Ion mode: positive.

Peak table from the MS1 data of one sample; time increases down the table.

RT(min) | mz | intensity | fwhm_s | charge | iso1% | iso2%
3.82 | 951.585 | 4.4e3 | 2 | 2 | 108 | -
3.82 | 640.404 | 1.1e4 | 3 | 3 | 93 | -
3.83 | 81.521 | 1.2e4 | 82 | - | - | -
3.83 | 676.798 | 7.1e3 | 3 | 2 | 64 | -
3.83 | 642.058 | 5.0e3 | 2 | 3 | 83 | -
3.83 | 758.568 | 1.2e4 | 23 | - | - | -
3.83 | 184.003 | 1.2e4 | 105 | - | - | -
3.83 | 239.966 | 1.1e4 | 62 | - | - | -
3.83 | 657.828 | 4.6e3 | 3 | 2 | 69 | -
3.84 | 655.080 | 1.1e4 | 3 | 3 | 93 | -
3.84 | 656.734 | 4.8e3 | 2 | 3 | 91 | -
3.84 | 973.606 | 4.8e3 | 3 | 2 | 95 | -
3.84 | 272.933 | 1.0e4 | 6 | - | - | -
3.85 | 142.976 | 2.6e4 | 103 | - | - | -
3.85 | 995.618 | 4.9e3 | 2 | 2 | 93 | -
3.85 | 669.754 | 1.0e4 | 3 | 3 | 110 | -
3.85 | 257.975 | 6.5e3 | 2 | - | - | -
3.85 | 124.086 | 6.2e3 | 39 | - | - | -
3.85 | 506.826 | 5.1e3 | 2 | 2 | 63 | -
3.85 | 759.571 | 5.0e3 | 22 | - | - | -
3.85 | 507.076 | 4.8e3 | 2 | - | - | -
3.86 | 279.092 | 8.7e3 | 90 | - | - | -
3.86 | 518.083 | 5.6e3 | 3 | - | - | -
3.86 | 686.081 | 5.5e3 | 2 | 3 | 86 | -
3.86 | 317.210 | 1.4e4 | 3 | 1 | 23 | -
3.86 | 112.978 | 1.3e4 | 102 | - | - | -
3.86 | 684.429 | 9.9e3 | 3 | 3 | 103 | -
3.86 | 199.188 | 4.5e3 | 23 | - | - | -
3.87 | 353.233 | 3.4e4 | 3 | 1 | 19 | -
3.87 | 393.224 | 2.8e4 | 3 | 1 | 19 | -
3.87 | 197.172 | 1.1e4 | 207 | - | - | -
3.87 | 409.190 | 9.8e3 | 3 | - | - | -
3.87 | 335.222 | 8.1e3 | 3 | 1 | 24 | -
3.87 | 517.835 | 6.5e3 | 3 | 2 | 56 | -
3.87 | 158.961 | 6.1e3 | 102 | - | - | -
3.87 | 699.107 | 1.0e4 | 3 | 3 | 104 | -
3.87 | 529.090 | 7.6e3 | 3 | - | - | -
3.87 | 528.840 | 6.5e3 | 3 | 2 | 68 | -
3.87 | 530.328 | 4.9e3 | 2 | 1 | 36 | -
3.87 | 700.759 | 4.7e3 | 2 | 3 | 98 | -
3.88 | 541.084 | 5.9e3 | 3 | 2 | 68 | -
3.89 | 713.782 | 9.1e3 | 3 | 3 | 99 | -
3.89 | 540.097 | 8.9e3 | 3 | - | - | -
3.89 | 539.846 | 8.3e3 | 3 | 2 | 55 | -
3.89 | 541.333 | 5.7e3 | 3 | - | - | -
3.89 | 729.123 | 6.0e3 | 2 | - | - | -
3.90 | 551.104 | 1.0e4 | 3 | - | - | -
3.90 | 550.852 | 9.5e3 | 3 | 2 | 69 | -
3.90 | 728.458 | 9.0e3 | 3 | 3 | 110 | -
3.90 | 552.343 | 6.7e3 | 3 | - | - | -
3.90 | 552.093 | 6.7e3 | 3 | 2 | 67 | -
3.91 | 562.110 | 1.5e4 | 2 | - | - | -
3.91 | 561.858 | 1.1e4 | 2 | 2 | 75 | -
3.91 | 743.134 | 9.8e3 | 2 | 3 | 121 | -
3.91 | 563.349 | 8.7e3 | 2 | - | - | -
3.91 | 563.097 | 7.6e3 | 3 | 2 | 65 | -
3.91 | 744.785 | 4.7e3 | 2 | 3 | 119 | -
3.92 | 572.866 | 1.5e4 | 2 | 2 | 75 | -
3.92 | 757.807 | 1.0e4 | 2 | 3 | 110 | -
3.92 | 574.355 | 9.6e3 | 3 | 1 | 38 | -
3.92 | 759.459 | 5.1e3 | 2 | 3 | 101 | -
3.92 | 568.860 | 4.9e3 | 2 | - | - | -
3.92 | 573.617 | 4.9e3 | 2 | - | - | -
3.93 | 130.966 | 1.8e4 | 104 | - | - | -
3.93 | 573.117 | 1.7e4 | 3 | - | - | -
3.93 | 574.106 | 7.8e3 | 3 | 2 | 74 | -
3.93 | 584.123 | 2.0e4 | 2 | - | - | -
3.93 | 583.871 | 1.6e4 | 2 | 2 | 82 | -
3.93 | 585.362 | 1.1e4 | 2 | 1 | 31 | -
3.93 | 772.484 | 1.1e4 | 3 | 3 | 118 | -
3.93 | 479.329 | 1.0e4 | 2 | - | - | -
3.93 | 786.599 | 8.4e3 | 16 | - | - | -
3.93 | 318.978 | 6.5e3 | 3 | - | - | -
3.93 | 584.624 | 6.2e3 | 3 | - | - | -
3.93 | 579.865 | 5.5e3 | 3 | - | - | -
3.93 | 774.133 | 4.8e3 | 3 | 3 | 107 | -
3.93 | 230.051 | 4.7e3 | 3 | - | - | -
3.94 | 240.673 | 1.1e4 | 3 | 2 | 34 | -
3.94 | 585.112 | 1.0e4 | 2 | 2 | 76 | -
3.94 | 780.551 | 6.3e3 | 18 | - | - | -
3.94 | 784.581 | 6.2e3 | 19 | - | - | -
3.94 | 579.615 | 4.8e3 | 2 | 2 | 64 | -
3.94 | 586.608 | 4.6e3 | 3 | - | - | -
3.94 | 595.129 | 2.4e4 | 2 | - | - | -
3.94 | 594.879 | 2.0e4 | 2 | 2 | 86 | -
3.94 | 596.367 | 1.4e4 | 3 | - | - | -
3.94 | 596.117 | 1.3e4 | 2 | 2 | 68 | -
3.94 | 787.160 | 1.1e4 | 3 | 3 | 128 | -
3.94 | 595.631 | 7.0e3 | 2 | - | - | -
3.94 | 590.873 | 7.0e3 | 2 | - | - | -
3.94 | 789.142 | 5.9e3 | 3 | 3 | 73 | -
3.94 | 596.869 | 4.6e3 | 2 | - | - | -
3.94 | 590.621 | 4.5e3 | 3 | 2 | 84 | -
3.94 | 788.175 | 4.5e3 | 3 | - | - | -
3.95 | 760.583 | 1.5e4 | 20 | - | - | -
3.95 | 597.618 | 5.4e3 | 3 | - | - | -
3.95 | 606.138 | 3.1e4 | 2 | - | - | -
3.95 | 605.886 | 2.2e4 | 2 | 2 | 88 | -
3.95 | 607.373 | 1.6e4 | 2 | 1 | 29 | -
3.95 | 606.637 | 1.0e4 | 2 | - | - | -
3.95 | 601.877 | 7.9e3 | 3 | - | - | -
3.95 | 803.482 | 6.3e3 | 2 | 3 | 109 | -
3.95 | 601.628 | 6.1e3 | 2 | 2 | 85 | -
3.95 | 607.874 | 5.5e3 | 2 | 2 | 84 | -
3.95 | 399.769 | 4.4e3 | 18 | - | - | -
3.96 | 607.123 | 1.3e4 | 3 | 2 | 87 | -
3.96 | 801.834 | 1.2e4 | 3 | 3 | 122 | -
3.96 | 782.565 | 8.5e3 | 14 | - | - | -
3.96 | 608.623 | 7.0e3 | 3 | - | - | -
3.96 | 612.637 | 5.4e3 | 2 | 2 | 85 | -
3.96 | 808.580 | 4.3e3 | 12 | - | - | -
3.96 | 617.142 | 3.5e4 | 2 | - | - | -
3.96 | 616.892 | 2.7e4 | 2 | 2 | 88 | -
3.96 | 618.382 | 2.0e4 | 3 | 1 | 29 | -
3.96 | 618.130 | 1.6e4 | 3 | 2 | 81 | -
3.96 | 816.509 | 1.4e4 | 3 | 3 | 130 | -
3.96 | 617.642 | 1.2e4 | 2 | - | - | -
3.96 | 612.890 | 8.3e3 | 3 | - | - | -
3.96 | 818.163 | 7.3e3 | 2 | - | - | -
3.96 | 618.882 | 6.5e3 | 2 | 2 | 87 | -
3.96 | 612.630 | 5.3e3 | 3 | 2 | 87 | -
3.96 | 818.832 | 5.2e3 | 3 | - | - | -
3.97 | 619.630 | 7.5e3 | 2 | - | - | -
3.97 | 257.975 | 6.5e3 | 5 | - | - | -
3.97 | 628.150 | 4.4e4 | 3 | - | - | -
3.97 | 627.899 | 3.3e4 | 3 | 2 | 91 | -
3.97 | 629.387 | 2.3e4 | 3 | 1 | 31 | -
3.97 | 629.137 | 1.9e4 | 2 | 2 | 85 | -
3.97 | 831.185 | 1.8e4 | 3 | 3 | 120 | -
3.97 | 628.652 | 1.4e4 | 3 | - | - | -
3.97 | 623.892 | 9.4e3 | 3 | - | - | -
3.97 | 832.836 | 8.4e3 | 3 | 3 | 120 | -
3.97 | 629.889 | 7.6e3 | 2 | 2 | 95 | -
3.97 | 623.640 | 7.4e3 | 3 | 2 | 83 | -
3.97 | 507.117 | 7.1e3 | 3 | 1 | 54 | -
3.97 | 506.915 | 6.8e3 | 2 | - | - | -
3.97 | 612.884 | 6.7e3 | 3 | 2 | 38 | -
3.97 | 506.125 | 6.1e3 | 2 | - | - | -
3.97 | 505.927 | 5.2e3 | 2 | - | - | -
3.97 | 506.326 | 5.1e3 | 2 | - | - | -
3.98 | 640.143 | 2.1e4 | 3 | 2 | 95 | -
3.98 | 845.860 | 2.1e4 | 3 | 3 | 132 | -
3.98 | 514.935 | 1.4e4 | 3 | - | - | -
3.98 | 515.921 | 1.2e4 | 2 | - | - | -
3.98 | 515.720 | 1.1e4 | 3 | - | - | -
3.98 | 640.895 | 1.0e4 | 2 | 2 | 82 | -
3.98 | 515.131 | 9.8e3 | 3 | - | - | -
3.98 | 516.123 | 9.3e3 | 3 | - | - | -
3.98 | 761.587 | 5.7e3 | 17 | - | - | -
3.98 | 502.723 | 5.2e3 | 2 | - | - | -
3.98 | 516.322 | 4.7e3 | 2 | - | - | -
3.98 | 512.515 | 4.6e3 | 3 | - | - | -
3.98 | 638.907 | 3.9e4 | 3 | 2 | 96 | -
3.98 | 640.394 | 2.9e4 | 3 | 1 | 29 | -
3.98 | 639.656 | 1.7e4 | 3 | - | - | -
3.98 | 634.898 | 1.2e4 | 3 | - | - | -
3.98 | 847.511 | 1.0e4 | 3 | 3 | 116 | -
3.98 | 641.642 | 1.0e4 | 3 | - | - | -
3.98 | 514.732 | 9.6e3 | 2 | - | - | -
3.98 | 635.149 | 8.2e3 | 3 | - | - | -
3.98 | 630.636 | 8.2e3 | 3 | - | - | -
3.98 | 520.532 | 7.7e3 | 2 | - | - | -
3.98 | 511.525 | 6.6e3 | 3 | - | - | -
3.98 | 511.327 | 5.3e3 | 2 | - | - | -
3.98 | 515.333 | 4.7e3 | 2 | - | - | -
3.99 | 649.911 | 5.2e4 | 2 | 2 | 99 | -
3.99 | 651.403 | 3.8e4 | 2 | - | - | -
3.99 | 651.153 | 2.7e4 | 3 | 2 | 96 | -
3.99 | 650.662 | 2.6e4 | 2 | - | - | -
3.99 | 860.535 | 2.5e4 | 2 | 3 | 145 | -
3.99 | 523.739 | 2.2e4 | 2 | - | - | -
3.99 | 524.725 | 1.9e4 | 2 | - | - | -
3.99 | 524.527 | 1.6e4 | 2 | - | - | -
3.99 | 523.534 | 1.5e4 | 2 | - | - | -
3.99 | 523.937 | 1.4e4 | 2 | - | - | -
3.99 | 651.902 | 1.2e4 | 2 | 2 | 100 | -
3.99 | 862.188 | 1.2e4 | 3 | 3 | 134 | -
3.99 | 524.929 | 1.2e4 | 2 | - | - | -
3.99 | 520.131 | 7.6e3 | 2 | - | - | -
3.99 | 521.320 | 7.1e3 | 2 | 1 | 42 | -
3.99 | 521.523 | 5.3e3 | 2 | - | - | -
3.99 | 525.127 | 5.1e3 | 2 | - | - | -
3.99 | 521.122 | 5.0e3 | 2 | - | - | -
3.99 | 647.147 | 4.4e3 | 2 | - | - | -
3.99 | 645.904 | 1.4e4 | 3 | - | - | -
3.99 | 652.648 | 1.3e4 | 2 | - | - | -
3.99 | 645.651 | 1.0e4 | 2 | 2 | 82 | -
3.99 | 520.329 | 9.0e3 | 2 | - | - | -
3.99 | 529.926 | 7.6e3 | 2 | - | - | -
3.99 | 525.522 | 7.2e3 | 2 | - | - | -
3.99 | 524.140 | 7.2e3 | 2 | - | - | -
4.00 | 662.406 | 4.0e4 | 3 | 1 | 31 | -
4.00 | 875.211 | 3.5e4 | 2 | 3 | 133 | -
4.00 | 662.156 | 3.3e4 | 2 | 2 | 91 | -
4.00 | 532.543 | 3.3e4 | 2 | - | - | -
4.00 | 661.670 | 3.0e4 | 2 | - | - | -
4.00 | 533.533 | 3.0e4 | 3 | 1 | 41 | -
4.00 | 532.342 | 2.6e4 | 2 | - | - | -
4.00 | 533.332 | 2.3e4 | 3 | - | - | -
4.00 | 532.743 | 2.1e4 | 3 | - | - | -
